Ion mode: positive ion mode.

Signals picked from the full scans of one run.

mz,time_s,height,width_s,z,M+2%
681.705,1018,1.9e1,6,-,-
604.583,1018,7.0e1,10,-,-
623.630,1018,3.9e1,2,-,-
401.293,1018,3.6e1,4,-,-
399.317,1018,3.6e1,5,-,-
539.530,1018,3.3e1,5,-,-
626.565,1018,3.3e1,4,-,-
569.593,1018,2.1e1,5,-,-
640.684,1018,2.1e1,7,-,-
526.425,1018,2.0e1,3,-,-
621.424,1018,1.7e1,4,-,-
626.674,1018,1.6e1,4,-,-
655.594,1019,3.0e1,5,-,-
484.491,1019,1.4e1,5,-,-
573.508,1019,3.4e1,4,-,-
175.148,1020,5.1e1,4,-,-
721.542,1020,2.5e1,5,-,-
410.342,1020,2.0e1,4,-,-
248.162,1020,3.4e1,4,-,-
628.585,1020,3.1e1,4,-,-
304.315,1020,2.8e1,3,-,-
745.621,1020,1.6e1,6,-,-
339.655,1021,6.2e1,5,-,-
339.153,1021,4.9e1,5,-,-
282.279,1021,3.9e1,4,-,-
677.514,1021,3.6e1,5,-,-
613.545,1021,3.3e1,5,-,-
173.137,1021,3.0e1,4,-,-
374.307,1021,6.6e1,3,-,-
390.305,1021,4.4e1,3,-,-
699.648,1021,3.7e1,8,-,-
611.515,1021,3.5e1,5,-,-
198.188,1021,3.4e1,4,-,-
619.439,1021,2.8e1,5,-,-
724.710,1021,1.7e1,4,-,-
585.502,1022,3.0e1,7,-,-
485.379,1022,2.0e1,5,-,-
577.547,1022,4.8e1,7,-,-
744.722,1022,1.8e1,5,-,-
621.619,1023,6.0e1,6,-,-
